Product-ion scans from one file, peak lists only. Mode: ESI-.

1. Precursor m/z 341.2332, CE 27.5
#m/z | Intensität
84.020 | 0.15
97.028 | 0.05
97.065 | 0.08
99.044 | 0.04
171.102 | 0.42
193.123 | 0.09
211.133 | 0.03
225.149 | 0.13
243.160 | 0.07
341.233 | 1.00

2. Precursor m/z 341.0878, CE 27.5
#m/z | Intensität
59.013 | 0.28
71.013 | 0.25
89.023 | 0.34
101.023 | 0.16
119.034 | 0.12
134.036 | 0.58
135.044 | 1.00
179.034 | 0.89
179.055 | 0.11
193.050 | 0.88

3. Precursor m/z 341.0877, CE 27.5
#m/z | Intensität
59.013 | 0.05
71.013 | 0.04
101.023 | 0.04
117.033 | 0.06
129.018 | 0.04
134.036 | 0.65
147.029 | 0.10
149.060 | 0.05
193.050 | 1.00
194.053 | 0.05

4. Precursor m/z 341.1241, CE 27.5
#m/z | Intensität
59.013 | 0.15
71.012 | 0.09
73.028 | 0.06
89.023 | 0.08
101.023 | 0.08
119.049 | 0.04
164.047 | 1.00
165.051 | 0.04
179.071 | 0.86
180.074 | 0.04

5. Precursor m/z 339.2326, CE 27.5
#m/z | Intensität
163.112 | 1.00
164.115 | 0.06
339.233 | 0.64

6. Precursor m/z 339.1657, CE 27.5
#m/z | Intensität
59.013 | 1.00
71.012 | 0.05
85.028 | 0.07
93.033 | 0.05
101.023 | 0.03
135.044 | 0.04
191.055 | 0.28
192.059 | 0.25
193.060 | 0.49
279.146 | 0.03

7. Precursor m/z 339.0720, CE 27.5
#m/z | Intensität
59.013 | 0.03
91.018 | 0.50
109.028 | 0.14
135.008 | 1.00
136.012 | 0.03
137.024 | 0.04
153.018 | 0.62
154.022 | 0.02
179.106 | 0.02
339.072 | 0.25

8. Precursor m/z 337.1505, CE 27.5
#m/z | Intensität
59.013 | 1.00
70.100 | 0.01
70.104 | 0.02
93.033 | 0.02
119.049 | 0.01
173.044 | 0.03
191.055 | 0.05
235.118 | 0.03

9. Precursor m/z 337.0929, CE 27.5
#m/z | Intensität
59.012 | 0.03
93.033 | 0.05
111.044 | 0.03
119.049 | 0.57
155.034 | 0.02
163.039 | 1.00
164.042 | 0.06
173.045 | 0.07
191.055 | 0.18
337.093 | 0.04

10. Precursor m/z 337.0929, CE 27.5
#m/z | Intensität
59.012 | 0.03
93.033 | 0.05
111.044 | 0.03
119.049 | 0.57
155.034 | 0.02
163.039 | 1.00
164.042 | 0.06
173.045 | 0.07
191.055 | 0.18
337.093 | 0.04

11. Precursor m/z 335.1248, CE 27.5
#m/z | Intensität
94.065 | 0.13
108.044 | 0.12
120.045 | 0.11
138.055 | 0.07
148.040 | 0.07
150.055 | 0.08
166.050 | 0.94
210.040 | 1.00
317.114 | 0.07
335.125 | 0.27

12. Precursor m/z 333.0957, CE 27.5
#m/z | Intensität
71.012 | 0.65
74.907 | 0.48
96.083 | 0.43
119.866 | 0.45
225.014 | 0.55
235.161 | 0.43
297.117 | 0.75
333.095 | 1.00

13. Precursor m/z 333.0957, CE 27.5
#m/z | Intensität
59.012 | 0.21
71.013 | 0.19
78.958 | 0.39
89.023 | 0.17
101.023 | 0.10
113.023 | 0.08
152.995 | 0.30
241.011 | 0.18
297.119 | 0.56
333.097 | 1.00

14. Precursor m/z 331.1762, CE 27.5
#m/z | Intensität
59.012 | 0.03
73.028 | 0.02
109.028 | 0.03
139.112 | 0.03
199.133 | 1.00
200.137 | 0.06
271.025 | 0.05
299.020 | 0.07
300.026 | 0.03
331.176 | 0.02

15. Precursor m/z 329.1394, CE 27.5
#m/z | Intensität
121.028 | 0.15
150.031 | 0.18
159.044 | 0.44
160.052 | 1.00
161.060 | 0.41
163.039 | 0.15
175.076 | 0.73
177.055 | 0.18
178.063 | 0.18
329.139 | 0.97

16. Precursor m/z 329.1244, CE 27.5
#m/z | Intensität
59.013 | 0.06
71.013 | 0.01
149.024 | 0.02
149.045 | 0.01
153.091 | 1.00
154.094 | 0.04
197.081 | 0.29
198.085 | 0.02
243.123 | 0.02
329.126 | 0.02

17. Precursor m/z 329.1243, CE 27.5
#m/z | Intensität
59.012 | 0.30
71.049 | 0.18
89.023 | 0.03
149.045 | 0.12
153.091 | 1.00
153.127 | 0.14
154.095 | 0.05
197.082 | 0.27
197.118 | 0.36
243.124 | 0.03

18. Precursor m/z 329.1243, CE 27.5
#m/z | Intensität
59.012 | 0.08
71.012 | 0.02
80.964 | 0.04
149.023 | 0.03
153.091 | 1.00
154.094 | 0.05
183.102 | 0.02
197.081 | 0.32
197.118 | 0.02
243.124 | 0.05

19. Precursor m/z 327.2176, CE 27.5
#m/z | Intensität
57.033 | 0.03
85.028 | 0.09
97.065 | 0.05
171.102 | 0.20
183.138 | 0.06
211.134 | 0.24
221.118 | 0.04
229.144 | 0.15
291.197 | 0.03
327.218 | 1.00

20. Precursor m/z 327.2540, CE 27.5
#m/z | Intensität
59.013 | 0.26
71.013 | 0.09
71.049 | 0.15
83.049 | 0.12
158.085 | 0.08
164.102 | 0.06
235.206 | 0.14
253.217 | 1.00
254.220 | 0.09

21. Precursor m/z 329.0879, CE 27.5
#m/z | Intensität
59.012 | 0.03
89.002 | 0.02
89.023 | 0.01
106.005 | 0.02
121.028 | 0.44
123.008 | 0.01
138.031 | 0.02
153.055 | 0.28
197.045 | 1.00
198.048 | 0.04

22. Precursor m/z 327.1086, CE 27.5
#m/z | Intensität
59.013 | 0.28
71.013 | 0.19
89.023 | 0.17
101.023 | 0.13
123.044 | 0.17
147.044 | 1.00
149.045 | 0.18
165.055 | 0.15
195.029 | 0.11
327.108 | 0.48

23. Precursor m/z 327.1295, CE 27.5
#m/z | Intensität
59.013 | 1.00
71.012 | 0.58
85.028 | 0.20
89.023 | 0.59
101.023 | 0.46
113.023 | 0.23
119.034 | 0.27
165.076 | 0.30
267.107 | 0.26
327.128 | 0.56

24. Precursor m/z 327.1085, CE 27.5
#m/z | Intensität
59.013 | 0.36
71.013 | 0.21
89.023 | 0.22
101.023 | 0.12
119.034 | 0.08
123.044 | 0.09
147.044 | 1.00
149.045 | 0.10
165.055 | 0.17
327.108 | 0.56

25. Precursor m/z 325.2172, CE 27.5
#m/z | Intensität
59.012 | 0.02
149.096 | 0.84
150.100 | 0.03
163.112 | 0.90
164.115 | 0.05
183.011 | 0.14
184.018 | 0.02
193.071 | 0.01
197.027 | 0.01
325.218 | 1.00

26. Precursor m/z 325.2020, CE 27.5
#m/z | Intensität
59.013 | 0.22
127.075 | 0.15
153.091 | 0.17
171.102 | 0.23
185.118 | 0.18
197.117 | 0.17
209.118 | 0.69
289.181 | 0.10
307.191 | 1.00
325.202 | 0.52

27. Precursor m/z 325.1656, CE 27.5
#m/z | Intensität
59.013 | 1.00
60.016 | 0.01

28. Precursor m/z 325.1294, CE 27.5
#m/z | Intensität
59.013 | 1.00
71.013 | 0.40
73.028 | 0.75
83.013 | 0.14
89.023 | 0.18
101.023 | 0.50
113.023 | 0.09
119.034 | 0.14
131.034 | 0.04
161.045 | 0.04

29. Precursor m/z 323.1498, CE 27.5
#m/z | Intensität
59.012 | 1.00
71.013 | 0.04
78.932 | 0.01
85.028 | 0.01
89.023 | 0.02
113.023 | 0.04
168.015 | 0.01
171.102 | 0.01
294.077 | 0.02
305.175 | 0.02

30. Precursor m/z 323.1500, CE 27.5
#m/z | Intensität
59.013 | 1.00
71.013 | 0.09
85.028 | 0.05
89.023 | 0.05
93.033 | 0.06
101.023 | 0.08
113.024 | 0.07
119.033 | 0.04
137.023 | 0.09
323.150 | 0.04

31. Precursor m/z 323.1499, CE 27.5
#m/z | Intensität
59.012 | 1.00
69.324 | 0.03
69.328 | 0.05
98.198 | 0.01
150.645 | 0.01

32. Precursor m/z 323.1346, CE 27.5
#m/z | Intensität
59.012 | 1.00
71.013 | 0.06
85.028 | 0.05
89.023 | 0.07
101.023 | 0.07
113.023 | 0.06
161.043 | 0.03
218.129 | 0.03
252.207 | 0.03
323.134 | 0.08

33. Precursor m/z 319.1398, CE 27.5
#m/z | Intensität
57.033 | 0.03
59.013 | 0.02
97.065 | 0.09
123.080 | 0.05
125.096 | 0.63
126.099 | 0.02
169.086 | 0.02
187.097 | 1.00
188.100 | 0.04
319.140 | 0.06

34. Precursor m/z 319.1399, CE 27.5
#m/z | Intensität
57.033 | 0.04
59.013 | 0.05
97.065 | 0.09
123.080 | 0.04
125.096 | 0.79
126.100 | 0.04
135.044 | 0.04
187.097 | 1.00
188.100 | 0.05
319.139 | 0.07

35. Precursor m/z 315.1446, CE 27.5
#m/z | Intensität
59.012 | 0.06
69.033 | 0.04
71.013 | 0.03
135.044 | 0.03
161.096 | 0.04
179.107 | 0.14
197.118 | 1.00
198.121 | 0.05
241.108 | 0.17
315.144 | 0.40

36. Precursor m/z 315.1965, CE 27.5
#m/z | Intensität
59.013 | 0.08
119.086 | 0.17
131.085 | 0.07
153.055 | 0.06
165.019 | 0.08
253.196 | 0.08
271.206 | 0.16
272.028 | 0.13
300.024 | 0.12
315.196 | 1.00

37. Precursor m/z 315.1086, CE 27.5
#m/z | Intensität
59.013 | 0.74
71.013 | 0.33
72.992 | 0.04
89.023 | 0.32
101.023 | 0.35
113.023 | 0.07
119.034 | 0.27
123.044 | 0.04
135.044 | 1.00
315.108 | 0.63

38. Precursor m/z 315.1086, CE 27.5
#m/z | Intensität
59.013 | 0.74
71.013 | 0.33
72.992 | 0.04
89.023 | 0.32
101.023 | 0.35
113.023 | 0.07
119.034 | 0.27
123.044 | 0.04
135.044 | 1.00
315.108 | 0.63

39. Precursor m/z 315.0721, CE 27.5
#m/z | Intensität
71.013 | 0.02
85.028 | 0.03
95.013 | 0.02
108.021 | 1.00
109.029 | 0.29
123.008 | 0.01
123.044 | 0.01
152.011 | 0.72
153.019 | 0.23
315.072 | 0.17

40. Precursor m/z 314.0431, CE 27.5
#m/z | Intensität
199.039 | 0.11
201.018 | 0.03
215.034 | 0.04
227.034 | 0.07
243.030 | 0.09
271.025 | 0.82
272.028 | 0.05
299.019 | 1.00
300.024 | 0.08
314.043 | 0.88

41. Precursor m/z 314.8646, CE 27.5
#m/z | Intensität
96.959 | 0.05
136.939 | 0.60
137.940 | 0.05
216.896 | 0.55
234.907 | 0.29
272.854 | 0.67
273.855 | 0.05
287.841 | 0.15
290.865 | 0.37
314.865 | 1.00

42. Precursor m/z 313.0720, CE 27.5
#m/z | Intensität
121.029 | 1.00
122.032 | 0.03
180.057 | 0.01
181.065 | 0.05
225.055 | 0.07
313.071 | 0.12

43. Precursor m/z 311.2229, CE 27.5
#m/z | Intensität
59.013 | 0.09
129.091 | 0.06
171.102 | 0.08
173.107 | 0.06
181.123 | 0.05
197.118 | 0.09
201.113 | 0.16
211.133 | 0.16
293.212 | 0.19
311.223 | 1.00

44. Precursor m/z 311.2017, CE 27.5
#m/z | Intensität
59.013 | 0.01
133.065 | 0.03
149.096 | 1.00
150.100 | 0.05
183.011 | 0.07
311.201 | 0.57

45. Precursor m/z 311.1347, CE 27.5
#m/z | Intensität
59.012 | 1.00
71.013 | 0.13
73.028 | 0.04
89.023 | 0.04
101.023 | 0.07
135.044 | 0.04
149.045 | 0.05
161.044 | 0.07
168.910 | 0.03
251.113 | 0.16

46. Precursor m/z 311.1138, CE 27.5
#m/z | Intensität
59.013 | 1.00
71.013 | 0.02
73.028 | 0.01
85.028 | 0.01
101.023 | 0.02
135.080 | 0.02
149.044 | 0.01
161.045 | 0.01
179.071 | 0.05
269.103 | 0.02

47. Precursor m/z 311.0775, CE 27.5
#m/z | Intensität
59.013 | 0.08
71.013 | 0.06
73.028 | 0.04
89.023 | 0.29
131.034 | 0.07
134.037 | 0.03
135.044 | 0.33
149.045 | 1.00
161.024 | 0.04
179.034 | 0.18

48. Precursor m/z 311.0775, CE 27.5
#m/z | Intensität
59.013 | 0.09
71.012 | 0.04
73.028 | 0.04
89.023 | 0.25
103.039 | 0.02
131.034 | 0.06
135.044 | 0.26
149.045 | 1.00
161.023 | 0.03
179.034 | 0.17

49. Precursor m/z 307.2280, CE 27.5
#m/z | Intensität
59.012 | 0.01
71.012 | 0.01
135.044 | 0.01
161.044 | 0.01
307.228 | 1.00

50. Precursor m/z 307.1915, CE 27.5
#m/z | Intensität
125.096 | 0.19
137.096 | 0.14
163.112 | 0.16
185.118 | 0.24
191.143 | 0.19
209.118 | 0.34
225.113 | 0.13
245.191 | 0.45
289.181 | 1.00
307.192 | 0.53

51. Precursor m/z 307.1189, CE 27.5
#m/z | Intensität
57.033 | 0.47
59.013 | 0.14
133.029 | 0.13
134.036 | 0.73
135.044 | 0.32
177.019 | 0.18
178.026 | 0.88
179.034 | 0.14
247.097 | 0.66
307.119 | 1.00

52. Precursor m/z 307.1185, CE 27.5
#m/z | Intensität
97.065 | 0.06
133.028 | 0.04
134.036 | 1.00
135.045 | 0.10
177.019 | 0.06
178.026 | 0.18
179.034 | 0.02
231.102 | 0.03
275.092 | 0.04
307.119 | 0.25

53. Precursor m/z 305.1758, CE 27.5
#m/z | Intensität
71.049 | 0.44
95.049 | 0.22
109.065 | 0.18
165.091 | 0.14
189.128 | 0.17
205.159 | 0.09
243.175 | 0.11
249.150 | 0.14
287.165 | 0.81
305.176 | 1.00

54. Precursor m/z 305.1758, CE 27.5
#m/z | Intensität
71.049 | 0.38
95.049 | 0.18
109.065 | 0.16
165.091 | 0.12
189.128 | 0.13
205.159 | 0.09
243.175 | 0.09
249.149 | 0.13
287.165 | 0.78
305.176 | 1.00

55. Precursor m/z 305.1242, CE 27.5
#m/z | Intensität
57.033 | 0.03
83.049 | 0.08
109.065 | 0.03
111.080 | 0.69
112.084 | 0.02
129.091 | 0.04
173.081 | 1.00
174.085 | 0.04
305.124 | 0.07

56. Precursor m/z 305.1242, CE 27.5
#m/z | Intensität
57.033 | 0.03
83.049 | 0.08
109.065 | 0.02
111.080 | 0.76
112.084 | 0.02
129.091 | 0.04
138.055 | 0.02
173.081 | 1.00
174.084 | 0.04
305.124 | 0.05

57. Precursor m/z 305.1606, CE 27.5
#m/z | Intensität
57.033 | 0.01
59.012 | 0.01
73.028 | 0.01
127.112 | 0.08
131.034 | 0.01
155.107 | 0.01
171.102 | 0.02
173.117 | 1.00
174.121 | 0.04
305.162 | 0.02

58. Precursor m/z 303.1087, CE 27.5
#m/z | Intensität
59.012 | 0.03
71.012 | 0.01
109.065 | 0.05
127.075 | 1.00
128.079 | 0.03
149.045 | 0.04
171.065 | 0.39
171.101 | 0.02
172.069 | 0.01
303.109 | 0.03

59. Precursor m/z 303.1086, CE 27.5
#m/z | Intensität
59.013 | 0.05
71.013 | 0.01
109.065 | 0.04
127.075 | 1.00
128.079 | 0.04
149.045 | 0.04
171.065 | 0.50
171.102 | 0.05
172.069 | 0.01
303.111 | 0.04

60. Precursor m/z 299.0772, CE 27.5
#m/z | Intensität
59.012 | 0.04
91.018 | 0.14
108.021 | 0.05
123.044 | 0.42
138.055 | 0.43
145.029 | 0.09
152.011 | 0.03
167.034 | 1.00
168.038 | 0.03
180.066 | 0.03

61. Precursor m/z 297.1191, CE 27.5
#m/z | Intensität
59.013 | 1.00
71.013 | 0.61
89.023 | 0.81
101.023 | 0.41
113.023 | 0.28
119.034 | 0.36
135.065 | 0.24
161.045 | 0.19
179.056 | 0.24
297.119 | 0.62

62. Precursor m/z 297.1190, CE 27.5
#m/z | Intensität
59.013 | 1.00
71.013 | 0.56
89.023 | 0.69
101.023 | 0.34
113.023 | 0.24
119.034 | 0.33
135.065 | 0.18
161.045 | 0.17
179.055 | 0.27
297.119 | 0.44

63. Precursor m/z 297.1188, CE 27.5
#m/z | Intensität
59.012 | 1.00
71.013 | 0.65
85.028 | 0.21
89.023 | 0.79
101.023 | 0.43
113.023 | 0.27
119.034 | 0.33
135.065 | 0.24
179.055 | 0.24
297.118 | 0.48

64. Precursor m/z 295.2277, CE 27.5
#m/z | Intensität
59.013 | 0.12
71.013 | 0.05
89.023 | 0.02
101.023 | 0.03
113.096 | 0.02
183.139 | 0.03
195.138 | 0.22
277.217 | 0.18
278.221 | 0.02
295.228 | 1.00

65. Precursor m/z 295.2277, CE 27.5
#m/z | Intensität
59.012 | 0.02
113.096 | 0.01
125.096 | 0.01
141.127 | 0.01
171.102 | 0.28
172.105 | 0.01
195.138 | 0.06
277.217 | 0.42
278.221 | 0.04
295.228 | 1.00

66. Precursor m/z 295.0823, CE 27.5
#m/z | Intensität
71.013 | 0.05
73.028 | 0.05
89.023 | 0.26
119.049 | 0.70
120.053 | 0.03
131.034 | 0.08
149.045 | 1.00
150.048 | 0.02
163.039 | 0.80
164.043 | 0.03

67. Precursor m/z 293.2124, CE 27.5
#m/z | Intensität
57.033 | 0.01
97.065 | 0.01
125.096 | 0.05
141.128 | 0.01
149.096 | 0.02
185.118 | 0.09
197.117 | 0.03
249.224 | 0.01
275.201 | 0.01
293.212 | 1.00

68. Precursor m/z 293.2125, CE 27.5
#m/z | Intensität
59.013 | 0.04
71.013 | 0.02
179.143 | 0.02
195.139 | 0.15
220.147 | 0.02
221.154 | 0.02
223.134 | 0.11
256.131 | 0.04
275.202 | 0.09
293.212 | 1.00

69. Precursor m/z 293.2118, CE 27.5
#m/z | Intensität
59.013 | 0.07
71.013 | 0.04
89.023 | 0.03
135.044 | 0.02
161.045 | 0.03
195.138 | 0.15
223.133 | 0.09
256.132 | 0.03
275.201 | 0.08
293.212 | 1.00

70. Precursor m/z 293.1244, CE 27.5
#m/z | Intensität
59.012 | 0.28
71.013 | 0.18
85.028 | 0.04
85.065 | 0.11
89.023 | 0.17
101.023 | 0.12
113.023 | 0.05
119.034 | 0.07
131.070 | 0.54
293.124 | 1.00

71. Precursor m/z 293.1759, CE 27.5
#m/z | Intensität
71.012 | 0.09
177.091 | 0.05
192.115 | 0.08
205.123 | 0.08
220.146 | 0.52
221.154 | 1.00
222.158 | 0.06
236.105 | 0.70
237.109 | 0.05
293.176 | 0.08

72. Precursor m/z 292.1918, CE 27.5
#m/z | Intensität
59.013 | 0.06
71.013 | 0.03
89.023 | 0.02
156.138 | 1.00
157.142 | 0.04
185.118 | 0.02
200.129 | 0.06
220.146 | 0.03
221.154 | 0.06
236.105 | 0.03

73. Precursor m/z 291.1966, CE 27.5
#m/z | Intensität
57.033 | 0.01
97.065 | 0.02
121.101 | 0.12
125.096 | 0.07
185.118 | 0.15
197.118 | 0.03
209.118 | 0.02
211.133 | 0.02
273.185 | 0.02
291.197 | 1.00

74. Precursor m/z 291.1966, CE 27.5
#m/z | Intensität
59.012 | 0.01
73.028 | 0.50
119.049 | 0.01
291.197 | 1.00

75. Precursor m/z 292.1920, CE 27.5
#m/z | Intensität
59.012 | 0.07
71.012 | 0.03
89.023 | 0.02
156.138 | 1.00
157.142 | 0.04
200.128 | 0.07
220.147 | 0.02
221.154 | 0.05
236.106 | 0.04
275.202 | 0.02

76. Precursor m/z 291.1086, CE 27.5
#m/z | Intensität
95.049 | 0.09
97.065 | 0.52
115.075 | 0.23
117.033 | 0.02
119.049 | 0.09
145.029 | 0.09
159.065 | 1.00
160.069 | 0.03
163.039 | 0.09
291.112 | 0.06

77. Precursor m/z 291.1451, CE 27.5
#m/z | Intensität
59.013 | 0.43
71.013 | 0.12
73.028 | 0.14
83.013 | 0.05
85.028 | 0.09
101.023 | 0.19
113.023 | 0.03
161.045 | 0.09
249.134 | 1.00
250.137 | 0.05

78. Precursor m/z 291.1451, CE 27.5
#m/z | Intensität
59.013 | 0.46
71.013 | 0.13
73.028 | 0.15
83.013 | 0.05
85.028 | 0.08
101.023 | 0.19
159.065 | 0.05
161.045 | 0.10
249.134 | 1.00
250.137 | 0.06

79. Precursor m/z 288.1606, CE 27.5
#m/z | Intensität
93.033 | 0.02
108.044 | 0.05
109.028 | 0.05
134.024 | 0.43
135.032 | 0.09
136.039 | 0.39
137.023 | 0.02
137.043 | 0.01
176.034 | 0.05
288.160 | 1.00

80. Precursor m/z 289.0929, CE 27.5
#m/z | Intensität
81.033 | 1.00
82.037 | 0.02
113.060 | 0.03
125.023 | 0.06
149.044 | 0.02
157.050 | 0.17

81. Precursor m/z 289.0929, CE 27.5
#m/z | Intensität
81.033 | 1.00
82.037 | 0.03
113.060 | 0.02
125.023 | 0.06
149.044 | 0.01
157.050 | 0.13

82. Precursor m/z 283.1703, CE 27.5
#m/z | Intensität
107.049 | 1.00
108.052 | 0.04
163.112 | 0.97
164.115 | 0.04
283.170 | 0.90

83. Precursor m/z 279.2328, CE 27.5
#m/z | Intensität
70.870 | 0.01
243.812 | 0.01
279.233 | 1.00

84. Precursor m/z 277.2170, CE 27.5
#m/z | Intensität
59.012 | 0.02
233.228 | 0.01
275.200 | 0.01
277.217 | 1.00

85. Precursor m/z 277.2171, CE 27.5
#m/z | Intensität
59.013 | 0.01
233.229 | 0.01
277.217 | 1.00

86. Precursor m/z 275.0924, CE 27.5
#m/z | Intensität
97.065 | 0.06
105.034 | 0.03
133.029 | 0.25
134.036 | 1.00
137.024 | 0.04
161.024 | 0.05
162.031 | 0.18
177.019 | 0.13
178.026 | 0.08
275.092 | 0.42

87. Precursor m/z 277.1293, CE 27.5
#m/z | Intensität
59.013 | 0.39
71.013 | 0.11
73.028 | 0.13
85.028 | 0.07
101.023 | 0.16
119.049 | 0.05
161.045 | 0.09
163.039 | 0.04
235.118 | 1.00
236.122 | 0.05

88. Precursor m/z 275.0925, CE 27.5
#m/z | Intensität
105.033 | 0.27
117.033 | 0.10
133.029 | 0.58
134.036 | 1.00
135.044 | 0.50
161.024 | 0.08
162.031 | 0.29
178.026 | 0.14
231.102 | 0.86
275.092 | 0.96

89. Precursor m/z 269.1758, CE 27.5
#m/z | Intensität
59.013 | 0.33
71.013 | 0.12
75.007 | 0.04
83.049 | 0.03
89.023 | 0.13
179.143 | 0.08
219.139 | 0.09
221.154 | 0.04
237.150 | 0.06
269.176 | 1.00

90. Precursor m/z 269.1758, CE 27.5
#m/z | Intensität
59.012 | 0.51
71.013 | 0.17
83.049 | 0.36
89.023 | 0.17
97.065 | 0.05
119.085 | 0.05
179.143 | 0.07
219.139 | 0.10
237.149 | 0.07
269.176 | 1.00

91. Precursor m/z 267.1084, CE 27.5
#m/z | Intensität
59.013 | 1.00
71.013 | 0.25
73.028 | 0.12
89.023 | 0.19
101.023 | 0.19
113.023 | 0.13
194.994 | 0.12
200.210 | 0.15
224.272 | 0.14

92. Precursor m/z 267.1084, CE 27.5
#m/z | Intensität
59.013 | 1.00
71.012 | 0.56
73.028 | 0.15
85.028 | 0.24
89.023 | 0.29
101.023 | 0.49
113.023 | 0.29
135.030 | 0.16
161.045 | 0.23
267.108 | 0.25

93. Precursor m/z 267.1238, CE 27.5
#m/z | Intensität
57.033 | 0.03
59.012 | 1.00
71.013 | 0.02
71.049 | 0.02
87.008 | 0.02
161.133 | 0.03
207.103 | 0.02
223.133 | 0.38
224.137 | 0.03
267.124 | 0.03

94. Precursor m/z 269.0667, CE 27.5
#m/z | Intensität
59.013 | 0.01
71.012 | 0.01
73.028 | 0.01
89.023 | 0.01
93.033 | 0.42
94.037 | 0.02
137.024 | 1.00
138.027 | 0.03
149.045 | 0.03
195.066 | 0.02

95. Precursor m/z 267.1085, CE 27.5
#m/z | Intensität
59.013 | 1.00
71.012 | 0.62
73.028 | 0.14
85.028 | 0.26
87.008 | 0.25
89.023 | 0.35
99.007 | 0.13
101.023 | 0.41
113.023 | 0.70
161.044 | 0.20

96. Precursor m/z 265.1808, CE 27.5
#m/z | Intensität
57.033 | 0.18
59.013 | 0.04
69.033 | 0.01
71.012 | 0.08
78.958 | 0.02
101.023 | 0.01
135.044 | 0.02
193.158 | 0.01
221.190 | 0.06
265.181 | 1.00

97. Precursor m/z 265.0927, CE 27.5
#m/z | Intensität
55.017 | 0.03
59.012 | 0.37
71.012 | 0.08
87.007 | 0.03
89.023 | 0.05
101.023 | 0.03
117.055 | 1.00
133.050 | 0.30
147.029 | 0.07
265.093 | 0.18

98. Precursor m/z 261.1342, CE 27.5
#m/z | Intensität
59.013 | 1.00
71.013 | 0.77
73.028 | 0.87
85.028 | 0.36
89.023 | 0.16
101.023 | 0.98
113.023 | 0.16
119.034 | 0.19
161.045 | 0.72
261.134 | 0.89

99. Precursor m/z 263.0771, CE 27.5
#m/z | Intensität
59.013 | 1.00
71.012 | 0.01
71.085 | 0.02
85.029 | 0.02
129.898 | 0.01
133.028 | 0.03
175.040 | 0.01
234.051 | 0.01

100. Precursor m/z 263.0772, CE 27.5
#m/z | Intensität
59.013 | 1.00
71.012 | 0.02
73.028 | 0.02
85.028 | 0.02
93.033 | 0.02
101.023 | 0.02
133.028 | 0.02
177.055 | 0.02
202.128 | 0.02
233.043 | 0.01

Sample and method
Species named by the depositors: Liriodendron chinense
Acquired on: Q Exactive
Study: Reference metabolome of Liriodendron chinense, several tissues, redundant spectra removed
